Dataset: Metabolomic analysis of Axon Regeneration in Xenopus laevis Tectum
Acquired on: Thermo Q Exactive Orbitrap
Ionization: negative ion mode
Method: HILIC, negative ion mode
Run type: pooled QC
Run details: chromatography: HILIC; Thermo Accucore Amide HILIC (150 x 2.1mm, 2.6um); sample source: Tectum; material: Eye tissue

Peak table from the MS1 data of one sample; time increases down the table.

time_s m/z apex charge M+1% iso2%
4 190.9278 2.8e4 - - -
5 92.0058 1.1e5 - - -
5 164.8354 1.1e5 - - -
5 187.8605 8.2e4 - - -
5 138.8592 8.1e4 - - -
5 257.8194 6.5e4 - - -
5 255.8223 6.3e4 - - -
5 180.8991 5.9e4 - - -
5 107.9927 5.7e4 - - -
5 170.8702 5.2e4 - - -
5 189.8576 4.8e4 - - -
5 93.0067 4.6e4 - - -
5 116.9275 4.4e4 - - -
5 180.9725 4.3e4 - - -
5 128.9585 3.9e4 - - -
5 172.8672 3.2e4 - - -
5 144.9226 3.2e4 - - -
5 129.9748 2.2e4 - - -
5 158.8459 2.2e4 - - -
5 231.9316 1.8e4 - - -
5 102.9557 1.8e4 - - -
5 235.9261 1.8e4 - - -
5 215.8683 1.7e4 - - -
5 182.8962 1.7e4 - - -
5 192.9284 1.7e4 - - -
5 189.9311 1.5e4 - - -
5 146.9377 1.5e4 - - -
5 203.8440 1.4e4 - - -
5 197.8025 1.4e4 - - -
5 161.8491 1.2e4 - - -
5 196.9465 1.1e4 - - -
5 217.8653 1.1e4 - - -
5 173.9255 1.1e4 - - -
5 126.8800 9.0e3 - - -
5 163.8966 8.7e3 - - -
5 179.8397 8.6e3 - - -
5 163.8462 8.1e3 - - -
5 181.8369 7.6e3 - - -
5 174.8643 7.5e3 - - -
5 188.9327 7.5e3 - - -
5 211.8305 7.0e3 - - -
5 214.8797 6.8e3 - - -
5 258.0467 6.7e3 - - -
5 170.9435 6.6e3 - - -
5 224.8268 6.4e3 - - -
5 157.8622 6.4e3 - - -
5 248.8872 6.2e3 - - -
5 104.9527 6.0e3 - - -
5 267.9532 6.0e3 - - -
5 469.7129 5.9e3 - - -
5 177.8441 5.7e3 - - -
5 169.8733 5.3e3 - - -
5 256.8221 5.3e3 - - -
5 249.9423 4.6e3 - - -
5 100.9034 4.2e3 - - -
5 173.8283 3.6e3 - - -
6 132.8694 1.2e4 - - -
6 199.8097 5.6e3 - - -
6 258.9161 5.3e3 - - -
6 201.1223 5.3e3 - - -
7 91.0024 6.8e4 - - -
7 91.0041 2.1e4 - - -
8 144.9909 2.5e4 - - -
8 248.9606 2.3e4 - - -
8 135.9700 2.3e4 - - -
8 259.8165 1.8e4 - - -
8 172.0911 1.3e4 - - -
8 316.9481 1.1e4 - - -
8 166.8324 1.0e4 - - -
8 264.9347 9.1e3 - - -
8 231.0709 8.6e3 - - -
8 146.9651 8.6e3 - - -
8 325.1847 6.5e3 - - -
8 119.9459 5.1e3 - - -
8 185.8651 4.7e3 - - -
8 87.7221 4.5e3 - - -
8 180.8124 4.1e3 - - -
9 134.8652 1.2e5 - - -
10 82.9707 9.5e4 - - -
10 68.9944 3.7e4 - - -
10 84.9499 6.4e3 - - -
10 171.8312 6.2e3 - - -
10 117.0183 4.4e3 - - -
11 80.9731 8.7e3 - - -
14 155.8733 1.5e5 - - -
14 164.0040 4.5e4 - - -
14 68.9944 4.2e4 - - -
14 172.0833 7.7e3 - - -
16 134.8651 1.7e5 - - -
16 112.9823 9.1e3 - - -
20 197.8022 9.5e3 - - -
21 193.8151 9.2e4 - - -
21 68.9944 3.2e4 - - -
21 194.9881 1.6e4 - - -
22 190.9280 5.7e4 - - -
22 189.8575 4.1e4 - - -
22 196.8108 3.0e4 - - -
22 180.9724 2.5e4 - - -
22 138.0046 2.5e4 - - -
22 118.0135 5.4e3 - - -
22 199.7994 4.8e3 - - -
22 105.0182 3.9e3 - - -
24 162.8409 3.4e3 - - -
25 128.9585 2.6e4 - - -
25 172.0832 1.1e4 - - -
25 87.7197 4.4e3 - - -
25 789.5002 4.2e3 - - -
27 207.8364 1.5e5 - - -
27 205.8393 1.4e5 - - -
27 157.8715 1.4e5 - - -
27 255.8222 1.3e5 - - -
27 257.8193 1.3e5 - - -
27 138.8592 1.2e5 - - -
27 381.1604 1.0e5 - - -
27 187.8605 1.0e5 - - -
27 439.6845 9.0e4 1 3 91
27 214.1347 8.6e4 1 14 -
27 198.8080 8.4e4 - - -
27 164.0041 8.1e4 1 4 15
27 186.1031 7.9e4 1 13 -
27 221.8003 7.4e4 - - -
27 190.9279 7.4e4 1 6 -
27 189.8576 7.0e4 - - -
27 305.9635 6.9e4 1 13 81
27 386.0750 6.7e4 1 14 -
27 196.8109 6.7e4 - - -
27 157.8703 5.6e4 - - -
27 68.9944 5.2e4 - - -
27 180.8990 5.0e4 - - -
27 256.0496 4.9e4 1 12 -
27 148.0065 4.9e4 - - -
27 159.8686 4.6e4 - - -
27 443.6786 4.5e4 - - -
27 209.8334 4.4e4 - - -
27 138.0046 4.1e4 - - -
27 391.1894 4.1e4 1 29 -
27 180.9724 4.1e4 - - -
27 437.6876 4.0e4 - - -
27 173.0844 3.9e4 - - -
27 259.8165 3.9e4 - - -
27 383.1575 3.4e4 1 22 -
27 135.9700 3.2e4 - - -
27 142.8957 2.9e4 - - -
27 144.9909 2.9e4 - - -
27 300.0968 2.9e4 1 13 -
27 231.9315 2.8e4 - - -
27 328.1282 2.8e4 1 15 -
27 309.9585 2.5e4 - - -
27 116.9274 2.5e4 - - -
27 197.8026 2.5e4 - - -
27 194.9881 2.3e4 - - -
27 178.8148 2.3e4 - - -
27 222.0801 2.2e4 - - -
27 224.8033 2.1e4 - - -
27 345.1836 2.1e4 1 33 -
27 166.8324 2.1e4 - - -
27 250.1117 2.0e4 - - -
27 129.9748 2.0e4 - - -
27 206.0125 2.0e4 - - -
27 231.0709 2.0e4 - - -
27 236.0959 1.9e4 - - -
27 144.9225 1.9e4 - - -
27 176.8167 1.7e4 - - -
27 228.9939 1.7e4 - - -
27 469.7129 1.6e4 - - -
27 260.1407 1.6e4 - - -
27 132.8693 1.6e4 - - -
27 314.1126 1.6e4 - - -
27 146.9377 1.5e4 - - -
27 418.0813 1.5e4 - - -
27 102.9556 1.5e4 - - -
27 179.8397 1.5e4 - - -
27 241.7578 1.4e4 - - -
27 232.1090 1.4e4 - - -
27 467.7159 1.4e4 - - -
27 287.0781 1.3e4 - - -
27 413.6502 1.3e4 - - -
27 246.1248 1.3e4 - - -
27 190.0036 1.3e4 - - -
27 189.9311 1.2e4 - - -
27 180.8780 1.1e4 - - -
27 121.0033 1.1e4 - - -
27 471.7099 1.1e4 - - -
27 256.8220 1.0e4 - - -
27 411.6531 1.0e4 - - -
27 203.8440 1.0e4 - - -
27 209.0613 1.0e4 - - -
27 199.7996 9.9e3 - - -
27 201.1223 9.7e3 - - -
27 159.8444 9.5e3 - - -
27 226.8014 9.4e3 - - -
27 169.8733 9.3e3 - - -
27 171.8313 9.3e3 - - -
27 252.1088 8.6e3 - - -
27 245.9474 7.9e3 - - -
27 119.9459 7.4e3 - - -
27 224.0772 7.2e3 - - -
27 264.1356 7.2e3 - - -
27 384.9358 7.1e3 - - -
27 504.7115 7.0e3 - - -
27 108.9345 6.9e3 - - -
27 179.9022 6.8e3 - - -
27 171.8704 6.8e3 - - -
27 273.8274 6.8e3 - - -
27 248.8871 6.7e3 - - -
27 152.9246 6.5e3 - - -
27 789.5064 6.4e3 - - -
27 423.2075 6.3e3 - - -
27 222.8296 6.2e3 - - -
27 236.0807 6.0e3 - - -
27 265.8512 5.7e3 - - -
27 465.7191 5.6e3 - - -
27 473.7068 5.4e3 - - -
27 267.9531 4.9e3 - - -
27 131.0351 4.9e3 - - -
27 238.0929 4.9e3 - - -
27 128.8770 4.5e3 - - -
27 124.9540 4.4e3 - - -
27 408.1793 4.1e3 - - -
27 447.6724 4.1e3 - - -
27 433.2361 4.1e3 - - -
27 183.8340 4.0e3 - - -
27 121.9430 4.0e3 - - -
27 107.9551 4.0e3 - - -
27 287.1516 3.9e3 - - -
27 276.1105 3.9e3 - - -
27 309.0668 3.6e3 - - -
27 141.8671 3.5e3 - - -
27 87.7244 3.4e3 - - -
27 502.7147 3.4e3 - - -
27 153.9913 3.2e3 - - -
28 178.9767 1.1e5 - - -
28 144.8927 8.0e3 - - -
28 337.0814 3.9e3 - - -
28 789.4786 3.4e3 - - -
29 146.9651 8.7e3 - - -
29 258.8192 7.0e3 - - -
30 162.9816 1.2e5 1 4 -
30 352.0729 3.3e4 1 18 -
30 224.9826 1.6e4 - - -
30 84.9894 1.5e4 - - -
30 248.9733 6.0e3 - - -
31 92.0058 1.3e5 - - -
31 164.8354 1.2e5 - - -
31 82.9707 1.0e5 - - -
31 421.2271 7.2e4 - - -
31 187.8606 5.9e4 - - -
31 180.9725 5.3e4 - - -
31 113.9878 5.2e4 - - -
31 128.9586 5.0e4 - - -
31 107.9927 4.8e4 - - -
31 248.9606 3.6e4 - - -
31 137.0082 2.8e4 - - -
31 445.6757 2.1e4 - - -
31 194.9881 1.9e4 - - -
31 197.8130 1.8e4 - - -
31 382.1638 1.8e4 - - -
31 316.9481 1.6e4 - - -
31 196.9466 1.3e4 - - -
31 264.9347 1.3e4 - - -
31 181.8369 1.3e4 - - -
31 192.9285 1.0e4 - - -
31 208.9875 8.7e3 - - -
31 332.9223 8.4e3 - - -
31 118.9297 7.5e3 - - -
31 263.1152 7.1e3 - - -
31 288.0879 6.8e3 - - -
31 157.8623 6.4e3 - - -
31 197.9628 6.0e3 - - -
31 221.9027 5.8e3 - - -
31 170.9435 5.6e3 - - -
31 194.1029 5.4e3 - - -
31 115.0026 4.8e3 - - -
31 174.0878 4.7e3 - - -
31 435.6922 4.6e3 - - -
31 182.8995 4.3e3 - - -
31 249.9423 4.2e3 - - -
31 153.8678 4.1e3 - - -
31 395.1759 4.0e3 - - -
31 156.8767 3.8e3 - - -
31 232.9317 3.6e3 - - -
31 254.0123 3.2e3 - - -
33 181.8601 4.1e3 - - -
33 409.6566 3.9e3 - - -
35 107.9927 2.9e4 - - -
36 157.8715 8.3e4 - - -
36 164.0041 6.1e4 - - -
36 200.1189 5.8e4 - - -
36 198.8080 5.1e4 - - -
36 105.9593 4.8e4 - - -
36 157.8703 4.7e4 - - -
36 68.9944 3.9e4 - - -
36 123.9010 3.7e4 - - -
36 159.8686 3.1e4 - - -
36 138.0046 3.1e4 - - -
36 180.9725 3.0e4 - - -
36 173.0844 2.5e4 - - -
36 135.9700 2.2e4 - - -
36 172.0912 1.9e4 - - -
36 186.0014 1.1e4 - - -
36 258.0467 1.1e4 - - -
36 144.8940 9.1e3 - - -
36 195.8156 8.1e3 - - -
36 277.1309 7.3e3 - - -
36 595.3260 6.2e3 - - -
36 279.0560 5.3e3 - - -
36 318.0874 4.8e3 - - -
36 238.9317 4.1e3 - - -
36 146.9074 3.7e3 - - -
37 138.8592 7.0e4 - - -
37 196.8109 4.0e4 - - -
37 180.8990 2.3e4 - - -
37 172.0838 1.7e4 - - -
37 172.0836 1.6e4 - - -
37 194.9238 3.7e3 - - -
38 298.9432 2.2e4 - - -
38 98.9056 6.6e3 - - -
39 221.8003 1.8e5 - - -
39 187.8605 1.5e5 - - -
39 190.9280 1.4e5 - - -
39 189.8576 9.8e4 - - -
39 225.7956 9.7e4 - - -
39 82.9707 9.6e4 - - -
39 170.8702 6.2e4 - - -
39 107.9927 5.5e4 - - -
39 172.8672 4.1e4 - - -
39 82.9529 3.3e4 - - -
39 182.8961 2.4e4 - - -
39 235.9261 1.8e4 - - -
39 146.9378 1.7e4 - - -
39 125.8992 1.6e4 - - -
39 125.8981 1.4e4 - - -
39 177.8649 1.1e4 - - -
39 214.8797 1.0e4 - - -
39 118.0135 9.7e3 - - -
39 136.9089 9.2e3 - - -
39 126.8800 8.5e3 - - -
39 84.9499 8.4e3 - - -
39 185.8652 8.4e3 - - -
39 258.9161 7.5e3 - - -
39 174.8643 7.3e3 - - -
39 197.8893 7.0e3 - - -
39 188.9326 6.7e3 - - -
39 207.9182 6.4e3 - - -
39 127.8963 6.2e3 - - -
39 306.7726 5.8e3 - - -
39 100.9038 4.5e3 - - -
39 210.8836 3.6e3 - - -
39 87.7217 3.5e3 - - -
39 181.8992 3.3e3 - - -
39 248.8024 3.3e3 - - -
39 75.0075 3.3e3 - - -
40 223.7984 1.7e5 - - -
40 162.9816 6.8e4 - - -
40 227.7937 2.1e4 - - -
40 148.9517 1.8e4 - - -
40 112.9825 1.1e4 - - -
40 271.1362 4.3e3 - - -
40 229.7909 3.5e3 - - -
42 84.9894 1.0e4 - - -
45 158.9902 1.3e5 - - -
45 139.0010 1.0e5 - - -
45 190.9280 8.4e4 - - -
45 157.8715 8.2e4 - - -
45 164.0041 5.3e4 - - -
45 170.8701 4.8e4 - - -
45 157.8703 4.7e4 - - -
45 186.1031 4.2e4 - - -
45 128.9586 3.1e4 - - -
45 441.6815 3.1e4 - - -
45 172.8672 2.9e4 - - -
45 439.6845 2.6e4 - - -
45 178.8148 2.0e4 - - -
45 135.9700 1.9e4 - - -
45 248.9606 1.9e4 - - -
45 146.9377 1.9e4 - - -
45 443.6786 1.6e4 - - -
45 132.8690 1.6e4 - - -
45 182.8961 1.5e4 - - -
45 231.9315 1.5e4 - - -
45 129.9748 1.4e4 - - -
45 132.8695 1.2e4 - - -
45 437.6877 1.1e4 - - -
45 116.9274 1.1e4 - - -
45 136.9088 9.2e3 - - -
45 189.9310 8.8e3 - - -
45 177.8649 8.7e3 - - -
45 214.8795 8.1e3 - - -
45 246.8051 7.7e3 - - -
45 260.0990 6.8e3 - - -
45 445.6757 6.0e3 - - -
45 316.8013 5.8e3 - - -
45 132.8705 5.5e3 - - -
45 230.7662 5.5e3 - - -
45 238.8581 5.4e3 - - -
45 232.7637 5.3e3 - - -
45 159.8444 4.8e3 - - -
45 197.8893 4.7e3 - - -
45 117.0183 4.5e3 - - -
45 187.8606 4.4e3 - - -
